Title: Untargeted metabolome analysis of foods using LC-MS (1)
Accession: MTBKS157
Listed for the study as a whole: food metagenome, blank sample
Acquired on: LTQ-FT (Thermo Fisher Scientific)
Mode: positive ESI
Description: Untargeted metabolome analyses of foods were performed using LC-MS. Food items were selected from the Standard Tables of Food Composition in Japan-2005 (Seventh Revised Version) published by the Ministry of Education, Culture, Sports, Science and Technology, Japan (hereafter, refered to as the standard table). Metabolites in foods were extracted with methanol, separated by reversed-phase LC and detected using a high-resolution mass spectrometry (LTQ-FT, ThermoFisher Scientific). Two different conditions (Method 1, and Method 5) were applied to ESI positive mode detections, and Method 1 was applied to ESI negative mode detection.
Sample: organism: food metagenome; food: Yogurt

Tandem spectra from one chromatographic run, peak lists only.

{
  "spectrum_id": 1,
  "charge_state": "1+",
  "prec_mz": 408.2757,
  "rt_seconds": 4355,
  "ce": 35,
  "mz": [137.0780, 209.0900, 213.2626, 241.0713, 255.0926, 323.1137, 338.7102, 341.3007, 346.8848, 348.3080, 349.7037, 351.4238, 355.3040, 363.4499, 372.3920, 377.2945, 390.2510, 391.2720],
  "intensity": [7, 11, 9, 12, 10, 15, 9, 16, 19, 17, 13, 12, 35, 13, 16, 8, 100, 27]
}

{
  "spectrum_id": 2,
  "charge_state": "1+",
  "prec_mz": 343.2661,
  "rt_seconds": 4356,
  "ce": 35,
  "mz": [301.9731, 307.2781, 325.2667],
  "intensity": [1, 3, 100]
}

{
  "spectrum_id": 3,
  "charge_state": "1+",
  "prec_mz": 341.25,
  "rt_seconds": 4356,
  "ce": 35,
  "mz": [121.0210, 122.9693, 142.8828, 149.1107, 157.1761, 161.0411, 169.1090, 173.0696, 187.0497, 209.1263, 211.1036, 245.2386, 247.2938, 259.1606, 295.1670, 305.2070, 323.3345, 331.7749],
  "intensity": [2, 1, 1, 2, 1, 1, 1, 1, 1, 1, 1, 2, 4, 1, 3, 2, 100, 2]
}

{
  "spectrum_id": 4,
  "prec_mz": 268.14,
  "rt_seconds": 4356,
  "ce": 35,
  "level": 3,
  "mz": [184.1273, 212.0660, 252.1830],
  "intensity": [1, 100, 6]
}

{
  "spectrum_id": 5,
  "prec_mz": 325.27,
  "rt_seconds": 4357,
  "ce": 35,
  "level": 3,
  "mz": [128.9129, 144.9044, 149.1338, 151.1552, 158.5546, 165.1452, 167.0669, 169.0114, 170.9930, 183.1886, 197.0414, 207.1440, 209.0993, 211.3456, 229.2157, 247.2387, 289.2344, 307.3100],
  "intensity": [9, 7, 7, 6, 6, 4, 9, 10, 10, 5, 4, 5, 5, 4, 8, 48, 8, 100]
}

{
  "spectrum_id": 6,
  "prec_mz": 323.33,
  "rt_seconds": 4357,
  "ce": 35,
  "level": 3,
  "mz": [134.9488, 145.1002, 148.9812, 156.5902, 179.1905, 183.0738, 193.1503, 197.1603, 205.4133, 206.8577, 245.1774, 246.9634, 265.2591, 267.3615, 276.5378, 281.4016, 295.2314, 305.2962],
  "intensity": [11, 16, 9, 8, 10, 23, 12, 11, 13, 11, 63, 22, 16, 8, 8, 15, 13, 100]
}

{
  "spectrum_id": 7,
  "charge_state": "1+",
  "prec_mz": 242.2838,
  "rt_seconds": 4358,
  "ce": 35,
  "mz": [70.9848, 84.8809, 182.0552, 212.1606, 223.9787],
  "intensity": [45, 100, 27, 20, 35]
}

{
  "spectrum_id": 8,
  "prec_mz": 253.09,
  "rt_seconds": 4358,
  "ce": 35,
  "mz": [97.1318, 126.9085, 129.1725, 151.0626, 167.1712, 179.1473, 182.0928, 183.0515, 184.9918, 189.1466, 195.0646, 197.0243, 223.2052, 225.2850, 226.1744, 235.1933, 238.1131, 239.1326],
  "intensity": [6, 8, 8, 54, 7, 20, 5, 12, 4, 8, 21, 4, 5, 19, 5, 100, 17, 4]
}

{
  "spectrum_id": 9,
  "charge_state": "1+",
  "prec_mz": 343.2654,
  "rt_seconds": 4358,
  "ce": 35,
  "mz": [197.0224, 201.0360, 228.9282, 248.8557, 281.2001, 312.8715, 315.2860, 325.2551],
  "intensity": [1, 2, 1, 1, 1, 1, 1, 100]
}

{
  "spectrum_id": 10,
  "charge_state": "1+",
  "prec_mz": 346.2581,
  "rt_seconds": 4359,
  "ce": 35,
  "mz": [156.8919, 167.0641, 171.1408, 181.0775, 210.1974, 211.1954, 227.1273, 235.2139, 255.1891, 265.3250, 275.2837, 279.1626, 293.2292, 297.3278, 310.1540, 315.0912, 328.3882, 329.3251],
  "intensity": [5, 5, 7, 5, 5, 5, 14, 12, 8, 9, 33, 11, 45, 7, 13, 13, 100, 14]
}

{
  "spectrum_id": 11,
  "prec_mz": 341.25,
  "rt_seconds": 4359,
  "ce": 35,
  "mz": [135.1195, 172.9770, 175.1243, 187.0643, 211.0016, 245.2569, 246.7319, 269.3079, 295.2408, 305.2411, 313.2555, 323.2539],
  "intensity": [2, 1, 2, 2, 1, 1, 2, 1, 2, 2, 2, 100]
}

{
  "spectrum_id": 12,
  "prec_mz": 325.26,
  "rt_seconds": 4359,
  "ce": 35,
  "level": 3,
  "mz": [110.8561, 114.8415, 121.1972, 122.9556, 128.9014, 150.2493, 169.1662, 173.0495, 176.9984, 183.0797, 211.1754, 225.2681, 243.2605, 247.2925, 255.4437, 279.2283, 283.2943, 307.3395],
  "intensity": [7, 6, 14, 6, 11, 13, 17, 18, 8, 8, 11, 6, 8, 34, 8, 7, 11, 100]
}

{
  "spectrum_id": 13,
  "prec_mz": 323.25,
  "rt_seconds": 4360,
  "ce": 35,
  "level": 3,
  "mz": [94.9882, 116.9024, 118.8962, 121.0120, 127.0539, 135.0858, 136.8759, 165.0182, 183.1217, 197.1899, 205.3452, 221.3349, 225.3885, 239.1711, 245.2902, 247.1879, 269.5797, 305.1986],
  "intensity": [15, 14, 9, 7, 5, 11, 6, 5, 23, 15, 20, 6, 13, 5, 20, 6, 12, 100]
}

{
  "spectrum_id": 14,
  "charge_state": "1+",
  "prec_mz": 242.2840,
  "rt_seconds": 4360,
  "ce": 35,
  "mz": [70.9382, 84.9656, 99.0841, 110.8920, 113.9015, 119.0570, 162.0852, 182.1014, 184.0620, 198.9964, 201.0179, 207.0555, 212.1559, 223.9984, 225.0001],
  "intensity": [23, 57, 4, 10, 9, 9, 4, 22, 6, 5, 22, 5, 19, 100, 9]
}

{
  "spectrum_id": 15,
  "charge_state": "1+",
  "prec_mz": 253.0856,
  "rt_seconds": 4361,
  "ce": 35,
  "mz": [129.0607, 150.9538, 151.9701, 153.1299, 169.1239, 174.9841, 183.0608, 193.0152, 197.1603, 198.9968, 207.1233, 209.0414, 210.2159, 217.0874, 223.9630, 232.2706, 235.1074, 238.1310],
  "intensity": [10, 100, 5, 4, 2, 3, 4, 4, 4, 4, 9, 3, 2, 12, 3, 4, 40, 18]
}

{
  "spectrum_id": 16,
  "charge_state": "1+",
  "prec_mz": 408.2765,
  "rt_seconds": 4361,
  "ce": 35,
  "mz": [135.0065, 203.2599, 207.2262, 235.2631, 243.2560, 252.0179, 257.3110, 293.0743, 307.3739, 318.3083, 323.3819, 341.3002, 345.3889, 355.0986, 372.7529, 386.8542, 390.3560, 391.2560],
  "intensity": [20, 16, 15, 15, 18, 16, 14, 77, 11, 39, 50, 69, 26, 24, 38, 19, 100, 95]
}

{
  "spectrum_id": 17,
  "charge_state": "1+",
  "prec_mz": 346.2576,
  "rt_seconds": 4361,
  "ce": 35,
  "mz": [137.1094, 168.9511, 199.1457, 219.0959, 237.1451, 241.1954, 249.1304, 254.2527, 257.2989, 261.1144, 275.1953, 293.3143, 305.0864, 310.9280, 315.3021, 328.1667, 329.0528, 337.4067],
  "intensity": [12, 26, 9, 9, 15, 38, 10, 10, 10, 8, 100, 44, 32, 19, 8, 85, 70, 8]
}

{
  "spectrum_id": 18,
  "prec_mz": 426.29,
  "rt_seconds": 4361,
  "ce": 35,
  "mz": [174.8977, 239.0795, 268.1108, 298.0791, 336.0237, 353.7405, 356.1844, 357.2459, 366.7375, 372.3348, 380.3429, 385.0575, 390.2368, 391.3197, 395.1638, 403.2002, 408.3440, 409.1801],
  "intensity": [8, 6, 19, 18, 6, 25, 10, 11, 6, 14, 8, 18, 27, 48, 8, 15, 100, 22]
}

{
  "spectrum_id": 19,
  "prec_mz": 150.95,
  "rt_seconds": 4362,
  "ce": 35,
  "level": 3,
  "mz": [107.0702, 123.1166, 133.2971],
  "intensity": [46, 100, 52]
}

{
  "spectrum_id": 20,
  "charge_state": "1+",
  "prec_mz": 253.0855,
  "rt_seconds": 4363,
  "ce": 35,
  "mz": [102.9552, 129.0336, 151.0375, 151.9571, 166.9498, 169.1308, 179.0356, 185.1339, 194.1330, 197.1500, 198.1610, 207.0608, 216.8430, 225.0336, 235.1830, 238.1609, 239.1438, 244.1719],
  "intensity": [4, 8, 100, 6, 6, 5, 4, 3, 6, 7, 3, 3, 3, 13, 16, 19, 3, 7]
}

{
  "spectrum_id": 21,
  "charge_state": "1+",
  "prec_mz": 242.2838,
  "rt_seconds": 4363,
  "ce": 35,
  "mz": [70.9593, 84.9936, 108.0779, 136.0997, 158.0579, 194.1153, 197.2078, 200.8209, 212.1904, 214.0292, 224.0992],
  "intensity": [36, 32, 7, 4, 12, 6, 20, 69, 6, 26, 100]
}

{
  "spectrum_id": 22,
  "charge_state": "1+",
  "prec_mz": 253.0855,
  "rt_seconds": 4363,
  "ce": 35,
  "mz": [122.9953, 129.0202, 151.0030, 152.0353, 167.1480, 168.1286, 182.0745, 185.0167, 195.0405, 210.2107, 211.2044, 225.0925, 226.1615, 235.2011, 236.0516, 238.1627, 239.0765],
  "intensity": [4, 8, 100, 12, 4, 3, 5, 5, 4, 3, 5, 11, 3, 4, 6, 26, 10]
}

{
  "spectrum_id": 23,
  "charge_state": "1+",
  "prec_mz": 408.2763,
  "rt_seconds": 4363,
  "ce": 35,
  "mz": [147.1428, 185.0591, 265.0717, 289.3084, 294.0205, 323.3212, 330.8527, 337.4082, 341.1796, 349.0912, 355.2542, 359.2208, 373.1198, 377.4235, 390.4697, 391.2293, 399.3447, 405.0937],
  "intensity": [20, 16, 11, 23, 15, 30, 9, 8, 13, 9, 39, 11, 28, 10, 100, 20, 10, 10]
}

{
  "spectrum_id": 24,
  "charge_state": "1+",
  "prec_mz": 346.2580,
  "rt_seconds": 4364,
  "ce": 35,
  "mz": [183.0942, 196.9673, 221.1812, 223.1349, 235.0626, 239.1801, 241.2497, 249.1341, 254.9275, 267.2908, 293.1359, 295.3472, 297.2582, 300.2216, 310.8677, 327.1791, 328.2394, 329.0884],
  "intensity": [14, 18, 30, 30, 33, 18, 26, 15, 26, 29, 55, 42, 16, 14, 21, 13, 100, 54]
}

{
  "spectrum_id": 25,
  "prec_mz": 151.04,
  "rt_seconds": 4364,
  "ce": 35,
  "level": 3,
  "mz": [62.9800, 79.0247, 94.9796, 109.0802],
  "intensity": [56, 100, 51, 60]
}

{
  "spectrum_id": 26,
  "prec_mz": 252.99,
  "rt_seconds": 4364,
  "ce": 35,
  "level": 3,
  "mz": [244.1688],
  "intensity": [100]
}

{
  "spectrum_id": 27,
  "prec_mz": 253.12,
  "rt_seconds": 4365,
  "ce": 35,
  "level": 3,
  "mz": [116.9259, 129.1551, 141.3114, 151.1476, 179.2433, 181.8708, 185.0671, 251.0308],
  "intensity": [11, 43, 8, 100, 5, 27, 76, 12]
}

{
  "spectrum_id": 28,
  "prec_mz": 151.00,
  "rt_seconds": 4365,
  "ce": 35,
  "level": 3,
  "mz": [106.9627, 122.8997],
  "intensity": [100, 67]
}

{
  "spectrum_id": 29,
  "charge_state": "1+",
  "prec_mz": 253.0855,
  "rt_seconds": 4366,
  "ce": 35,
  "mz": [129.0491, 150.9325, 152.0722, 167.1242, 179.1550, 185.0828, 197.2177, 198.0939, 210.2664, 225.1150, 238.2048, 239.1944],
  "intensity": [7, 100, 16, 4, 3, 3, 8, 5, 3, 10, 21, 5]
}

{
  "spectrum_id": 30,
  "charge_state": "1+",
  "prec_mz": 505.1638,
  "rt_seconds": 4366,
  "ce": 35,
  "mz": [179.0479, 213.2073, 249.2839, 253.1504, 303.0798, 347.7892, 361.2104, 401.1747, 431.3556, 441.4804, 452.2033, 454.8025, 461.4889, 468.9290, 470.0819, 486.1235, 487.3124, 496.2641],
  "intensity": [2, 6, 5, 100, 4, 6, 5, 6, 2, 10, 3, 4, 8, 6, 4, 9, 14, 8]
}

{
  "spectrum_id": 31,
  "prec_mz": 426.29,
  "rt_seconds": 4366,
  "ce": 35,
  "mz": [240.1333, 281.1764, 335.3638, 339.1174, 354.0935, 408.4849],
  "intensity": [10, 8, 6, 16, 16, 100]
}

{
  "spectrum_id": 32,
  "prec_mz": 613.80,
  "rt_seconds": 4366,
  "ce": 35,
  "mz": [253.2586, 376.3344, 391.1688, 423.1186, 452.0029, 462.2990, 468.5574, 497.2425, 509.7862, 523.5264, 536.4636, 539.4134, 555.0673, 565.3973, 568.5632, 569.9287, 595.5800, 596.3687],
  "intensity": [9, 29, 11, 15, 34, 31, 12, 46, 13, 12, 20, 14, 11, 15, 29, 14, 36, 100]
}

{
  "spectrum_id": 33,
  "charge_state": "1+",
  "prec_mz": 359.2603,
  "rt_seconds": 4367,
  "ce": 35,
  "mz": [110.8844, 121.0611, 156.9290, 176.8682, 247.2636, 251.2396, 265.2278, 270.8245, 277.0067, 292.1442, 295.1022, 310.3515, 313.1021, 314.2759, 315.3935, 318.0825, 323.1818, 341.2869],
  "intensity": [1, 3, 1, 1, 4, 16, 4, 2, 2, 1, 2, 4, 5, 2, 1, 2, 7, 100]
}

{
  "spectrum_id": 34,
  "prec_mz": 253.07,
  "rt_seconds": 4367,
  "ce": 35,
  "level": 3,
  "mz": [82.7242, 118.9762, 129.0977, 150.9629, 155.0442, 165.0983, 166.9755, 178.0198, 179.1450, 197.0787, 224.9639, 238.1263, 239.1527],
  "intensity": [5, 5, 6, 100, 11, 4, 33, 5, 5, 21, 8, 7, 13]
}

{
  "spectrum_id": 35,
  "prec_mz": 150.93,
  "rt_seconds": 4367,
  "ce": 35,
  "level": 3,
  "mz": [93.5345, 122.7643, 133.0232],
  "intensity": [68, 100, 32]
}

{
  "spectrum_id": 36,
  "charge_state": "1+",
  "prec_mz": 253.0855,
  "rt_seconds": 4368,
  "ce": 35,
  "mz": [103.0119, 128.9977, 129.9696, 151.0648, 151.9625, 157.0963, 169.1237, 179.0658, 197.1166, 225.0405, 226.0267, 238.0795, 239.0181],
  "intensity": [5, 7, 5, 100, 26, 5, 5, 4, 4, 5, 5, 19, 13]
}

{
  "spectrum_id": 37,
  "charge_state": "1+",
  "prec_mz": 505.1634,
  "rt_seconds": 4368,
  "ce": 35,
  "mz": [247.3057, 253.0598, 335.1397, 384.8386, 445.1057, 458.8636, 461.2426, 468.6909, 469.3761, 486.4582, 487.2562, 488.4843],
  "intensity": [1, 100, 1, 3, 2, 1, 2, 1, 2, 5, 5, 2]
}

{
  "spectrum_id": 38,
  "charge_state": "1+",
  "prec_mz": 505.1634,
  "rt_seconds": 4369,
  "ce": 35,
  "mz": [253.1484, 254.1658, 261.2463, 310.9810, 314.1888, 342.6845, 356.1785, 378.2328, 385.0013, 415.1803, 424.0745, 440.3523, 443.0430, 445.9198, 460.4835, 471.4719, 487.1489, 488.1853],
  "intensity": [42, 100, 7, 9, 16, 6, 7, 6, 10, 13, 8, 6, 18, 7, 43, 6, 20, 15]
}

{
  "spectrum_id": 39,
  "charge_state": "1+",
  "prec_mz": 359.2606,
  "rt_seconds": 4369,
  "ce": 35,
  "mz": [117.0668, 162.8690, 177.1371, 190.9757, 205.0232, 211.1052, 245.1547, 247.1682, 249.2109, 284.1190, 290.9560, 297.3121, 313.1623, 314.7142, 323.3332, 328.1958, 331.2718, 341.1649],
  "intensity": [3, 3, 2, 2, 2, 2, 2, 3, 3, 1, 1, 1, 4, 1, 13, 2, 1, 100]
}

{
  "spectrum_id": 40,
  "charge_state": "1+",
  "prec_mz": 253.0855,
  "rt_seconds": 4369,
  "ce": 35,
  "mz": [130.0420, 151.1113, 152.0977, 152.9967, 155.0358, 157.9971, 167.1774, 177.1657, 183.1601, 184.1949, 210.9395, 212.1425, 219.0553, 226.1694, 227.0797, 237.1876, 239.0258, 240.1711],
  "intensity": [14, 82, 100, 66, 9, 9, 8, 9, 7, 10, 6, 7, 17, 43, 18, 80, 37, 25]
}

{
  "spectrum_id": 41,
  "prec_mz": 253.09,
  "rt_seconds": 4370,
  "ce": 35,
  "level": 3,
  "mz": [129.0629, 141.3327, 151.0379, 152.0328, 167.0883, 169.0795, 178.9355, 185.1401, 196.5952, 197.2010, 211.1648, 225.1060, 226.0474, 238.0809, 251.1012],
  "intensity": [3, 3, 100, 7, 3, 2, 5, 8, 4, 6, 1, 6, 8, 17, 1]
}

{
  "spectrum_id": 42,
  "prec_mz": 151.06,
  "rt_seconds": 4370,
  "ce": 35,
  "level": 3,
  "mz": [106.9384, 123.3426],
  "intensity": [100, 41]
}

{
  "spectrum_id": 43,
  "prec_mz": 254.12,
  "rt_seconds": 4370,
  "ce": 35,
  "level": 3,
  "mz": [95.0504, 103.9457, 107.0100, 130.1240, 150.9834, 152.0585, 168.0187, 178.9358, 179.9812, 190.7566, 198.3211, 211.1641, 226.1391, 239.1829, 247.4021],
  "intensity": [13, 7, 3, 2, 100, 61, 8, 14, 18, 16, 3, 4, 31, 31, 2]
}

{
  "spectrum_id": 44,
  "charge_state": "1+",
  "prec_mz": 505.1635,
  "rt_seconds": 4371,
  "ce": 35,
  "mz": [231.0396, 251.1638, 253.1949, 291.1514, 443.5163, 445.1595, 455.2383, 459.0215, 486.1438, 486.7953, 487.4682, 496.8488],
  "intensity": [1, 2, 100, 3, 2, 2, 3, 2, 1, 2, 2, 2]
}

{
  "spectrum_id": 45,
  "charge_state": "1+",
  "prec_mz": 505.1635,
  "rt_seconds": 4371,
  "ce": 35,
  "mz": [209.1343, 217.1310, 253.1098, 254.1803, 263.3306, 293.9629, 328.7929, 346.1230, 362.4087, 364.1621, 391.2852, 394.1671, 424.9362, 460.2788, 463.2602, 470.3863, 475.1646, 488.2364],
  "intensity": [6, 10, 88, 100, 5, 3, 3, 3, 3, 10, 5, 5, 8, 5, 4, 11, 7, 18]
}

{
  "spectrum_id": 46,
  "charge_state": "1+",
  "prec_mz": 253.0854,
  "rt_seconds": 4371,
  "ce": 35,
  "mz": [103.9230, 129.0576, 130.0410, 131.0822, 150.9666, 152.0288, 152.9482, 155.0135, 168.0307, 184.1852, 198.1546, 199.2142, 226.1668, 227.1908, 236.1723, 237.1453, 239.1745, 240.1159],
  "intensity": [3, 8, 11, 4, 92, 100, 24, 8, 6, 3, 7, 3, 26, 6, 3, 7, 57, 7]
}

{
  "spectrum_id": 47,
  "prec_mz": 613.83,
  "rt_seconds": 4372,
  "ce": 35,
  "mz": [225.1750, 233.2465, 237.1719, 309.2893, 315.1295, 323.2440, 342.3074, 362.0936, 453.2009, 475.4506, 493.1762, 525.0845, 567.1533, 568.9927, 575.1382, 577.1761, 595.3682, 596.2866],
  "intensity": [22, 21, 17, 26, 21, 19, 32, 19, 25, 35, 37, 44, 23, 17, 24, 26, 100, 79]
}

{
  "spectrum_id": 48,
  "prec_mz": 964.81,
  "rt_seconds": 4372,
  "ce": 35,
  "mz": [441.4042, 506.3967, 548.8903, 635.2556, 746.3409, 809.6535, 810.8989, 839.6146, 868.9210, 880.5237, 895.1205, 898.2217, 901.3786, 906.0831, 911.5542, 920.5197, 945.3592, 947.6247],
  "intensity": [21, 20, 7, 28, 37, 15, 11, 27, 49, 22, 60, 42, 100, 53, 17, 66, 31, 12]
}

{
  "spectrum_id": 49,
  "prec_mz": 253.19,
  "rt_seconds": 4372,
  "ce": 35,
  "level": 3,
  "mz": [151.0415],
  "intensity": [100]
}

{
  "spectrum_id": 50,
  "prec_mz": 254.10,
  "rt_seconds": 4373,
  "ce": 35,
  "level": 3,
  "mz": [77.9221, 129.3079, 129.9940, 151.1294, 152.1032, 169.1325, 179.0587, 180.1554, 185.0223, 195.3741, 198.2222, 226.0174, 239.1807, 252.1808],
  "intensity": [3, 5, 8, 100, 53, 10, 6, 9, 4, 3, 6, 38, 32, 4]
}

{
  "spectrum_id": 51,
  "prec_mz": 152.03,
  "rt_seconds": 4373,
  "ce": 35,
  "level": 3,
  "mz": [108.0573],
  "intensity": [100]
}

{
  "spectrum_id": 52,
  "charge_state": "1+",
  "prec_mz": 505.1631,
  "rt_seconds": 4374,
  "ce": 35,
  "mz": [164.8267, 177.1811, 209.9225, 222.9301, 228.9585, 253.1971, 254.1992, 254.9518, 266.9376, 278.1852, 291.2692, 313.8277, 326.8344, 335.1330, 357.9207, 445.4424, 488.0066, 488.9992],
  "intensity": [5, 6, 5, 7, 8, 86, 100, 5, 7, 5, 5, 8, 4, 7, 9, 5, 6, 11]
}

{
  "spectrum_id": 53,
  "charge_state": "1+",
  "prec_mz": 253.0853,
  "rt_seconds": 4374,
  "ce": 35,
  "mz": [129.0409, 129.8795, 130.9489, 151.0178, 152.0481, 153.0213, 156.9040, 166.8204, 168.0445, 179.1402, 180.2077, 182.1063, 186.0084, 226.1133, 227.0204, 237.1762, 239.2049, 240.1059],
  "intensity": [10, 11, 6, 100, 92, 36, 4, 7, 11, 4, 5, 4, 8, 27, 9, 12, 32, 13]
}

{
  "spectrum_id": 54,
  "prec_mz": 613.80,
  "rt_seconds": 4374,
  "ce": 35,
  "mz": [197.7883, 253.0148, 335.2569, 342.0400, 344.3127, 356.3640, 361.0994, 400.1602, 415.1760, 451.1342, 481.2532, 490.4059, 566.6784, 567.9279, 577.5151, 579.2713, 595.1959, 595.9968],
  "intensity": [26, 40, 23, 63, 47, 31, 19, 27, 39, 19, 19, 23, 21, 21, 53, 27, 100, 31]
}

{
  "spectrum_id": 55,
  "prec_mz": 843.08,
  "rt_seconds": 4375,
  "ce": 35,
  "mz": [439.0180, 572.9474, 588.9931, 590.0738, 590.9910, 591.6066, 699.5143, 716.6312, 746.4975, 764.4017, 796.3521, 799.3187, 806.6758, 812.8768, 824.1712],
  "intensity": [5, 6, 27, 100, 24, 8, 8, 30, 5, 6, 9, 9, 7, 12, 10]
}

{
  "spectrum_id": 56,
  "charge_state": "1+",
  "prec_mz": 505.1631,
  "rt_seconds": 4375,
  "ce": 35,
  "mz": [253.1349, 254.2133, 255.2276, 308.0239, 309.1680, 318.9270, 325.0093, 401.4636, 407.1316, 410.2334, 444.9489, 461.2140, 470.5285, 475.2379, 476.1928, 478.5302, 488.3486, 489.4334],
  "intensity": [13, 100, 77, 7, 17, 8, 30, 10, 13, 22, 8, 40, 14, 7, 7, 41, 7, 49]
}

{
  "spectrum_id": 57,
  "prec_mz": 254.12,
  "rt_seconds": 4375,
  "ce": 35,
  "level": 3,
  "mz": [107.9442, 130.0017, 150.9936, 152.0663, 225.8691, 239.0912],
  "intensity": [7, 9, 69, 100, 5, 42]
}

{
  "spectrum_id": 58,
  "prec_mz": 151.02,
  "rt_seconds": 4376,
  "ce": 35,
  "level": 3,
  "mz": [76.6326, 82.9430, 95.0767, 107.1605, 122.7767, 124.8129],
  "intensity": [30, 100, 35, 54, 30, 38]
}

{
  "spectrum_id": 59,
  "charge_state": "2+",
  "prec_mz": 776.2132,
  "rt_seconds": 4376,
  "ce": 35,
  "mz": [307.2188, 441.2930, 495.5267, 518.4698, 524.2109, 574.1052, 699.2377, 715.8405, 739.9335, 757.4457, 758.1984, 861.4007, 1048.1388, 1105.5450, 1175.8127, 1231.4642, 1331.9778, 1385.0251],
  "intensity": [55, 43, 23, 48, 33, 18, 37, 59, 50, 31, 60, 40, 58, 100, 21, 28, 18, 39]
}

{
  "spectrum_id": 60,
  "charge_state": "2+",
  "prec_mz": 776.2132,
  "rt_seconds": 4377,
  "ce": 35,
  "mz": [501.6530, 507.0994, 524.5555, 678.3111, 679.0183, 680.3665, 722.6852, 726.9333, 731.2927, 737.0053, 737.6522, 757.9351, 758.9567, 759.7131, 767.1807, 943.4688, 1048.4650, 1049.2349],
  "intensity": [37, 38, 62, 76, 29, 50, 27, 37, 77, 40, 52, 100, 53, 34, 30, 36, 59, 44]
}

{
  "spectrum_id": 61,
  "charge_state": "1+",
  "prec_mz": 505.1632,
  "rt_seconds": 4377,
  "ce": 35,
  "mz": [253.0674, 254.1606, 255.0544, 270.2208, 351.2120, 387.3466, 389.3010, 403.3279, 421.3771, 428.7327, 439.0709, 444.9673, 447.1407, 450.2284, 457.0528, 458.3275, 462.6773, 489.3307],
  "intensity": [67, 66, 100, 21, 15, 14, 18, 32, 18, 26, 13, 21, 20, 57, 24, 25, 29, 72]
}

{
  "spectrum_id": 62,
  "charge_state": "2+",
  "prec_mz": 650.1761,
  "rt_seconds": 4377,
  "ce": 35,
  "mz": [398.1297, 524.3043],
  "intensity": [4, 100]
}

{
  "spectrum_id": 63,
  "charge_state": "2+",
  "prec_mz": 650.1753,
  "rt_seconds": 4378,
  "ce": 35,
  "mz": [398.1060, 524.0913],
  "intensity": [6, 100]
}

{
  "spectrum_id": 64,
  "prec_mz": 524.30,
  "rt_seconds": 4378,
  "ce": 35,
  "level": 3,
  "mz": [398.2208, 398.8391, 406.7499, 409.2806, 411.4154, 418.3470],
  "intensity": [100, 8, 2, 1, 1, 2]
}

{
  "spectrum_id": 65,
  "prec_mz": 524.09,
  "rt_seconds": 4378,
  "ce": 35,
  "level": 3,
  "mz": [398.3132, 418.1865],
  "intensity": [100, 4]
}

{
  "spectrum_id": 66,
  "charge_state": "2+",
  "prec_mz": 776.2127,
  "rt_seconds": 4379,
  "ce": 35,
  "mz": [462.0772, 507.0823, 524.2941, 547.7753, 645.1111, 730.1263, 731.9842, 736.1727, 741.1900, 743.6460, 758.1945, 759.0489, 1050.7845, 1248.4305, 1255.2690, 1454.9186],
  "intensity": [10, 11, 15, 15, 11, 46, 67, 76, 24, 19, 100, 42, 29, 31, 17, 22]
}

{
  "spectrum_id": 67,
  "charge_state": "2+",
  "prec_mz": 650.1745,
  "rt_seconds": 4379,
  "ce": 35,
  "mz": [398.1059, 524.1034, 524.7580],
  "intensity": [5, 100, 36]
}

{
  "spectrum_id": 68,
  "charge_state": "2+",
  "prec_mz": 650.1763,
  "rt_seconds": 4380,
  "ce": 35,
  "mz": [398.1189, 524.0892, 604.0096],
  "intensity": [7, 100, 1]
}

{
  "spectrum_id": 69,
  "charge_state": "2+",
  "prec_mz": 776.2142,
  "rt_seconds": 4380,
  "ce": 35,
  "mz": [239.9629, 307.1035, 492.8987, 523.7548, 608.4634, 649.4359, 696.9018, 737.0801, 740.1158, 754.0302, 757.7748, 758.5504, 865.4214, 943.3102, 1013.4515, 1048.3164, 1098.4824, 1198.0449],
  "intensity": [24, 23, 20, 56, 37, 82, 19, 30, 53, 48, 100, 21, 27, 25, 20, 56, 18, 49]
}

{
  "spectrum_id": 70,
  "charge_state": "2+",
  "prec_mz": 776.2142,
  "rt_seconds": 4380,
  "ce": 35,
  "mz": [251.5396, 320.0520, 446.5319, 477.9586, 506.9734, 517.7834, 525.1311, 634.7136, 641.1442, 650.8618, 689.3081, 701.8836, 703.7170, 758.9992, 940.5714, 1048.9579, 1050.4851, 1151.8384],
  "intensity": [9, 10, 17, 12, 32, 24, 11, 17, 8, 100, 29, 9, 22, 72, 13, 19, 16, 9]
}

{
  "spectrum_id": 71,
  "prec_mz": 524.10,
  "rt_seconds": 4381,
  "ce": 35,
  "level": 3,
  "mz": [398.2645, 406.8752, 418.3013],
  "intensity": [100, 2, 3]
}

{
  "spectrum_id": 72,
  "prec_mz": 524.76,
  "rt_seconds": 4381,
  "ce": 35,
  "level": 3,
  "mz": [398.3721, 418.2751],
  "intensity": [100, 1]
}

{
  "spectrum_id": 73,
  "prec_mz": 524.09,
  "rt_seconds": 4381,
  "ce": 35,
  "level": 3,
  "mz": [398.1741, 406.8081, 411.2540, 418.2908],
  "intensity": [100, 1, 2, 2]
}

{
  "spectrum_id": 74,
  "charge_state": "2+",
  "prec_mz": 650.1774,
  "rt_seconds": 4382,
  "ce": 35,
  "mz": [398.0527, 524.1155],
  "intensity": [5, 100]
}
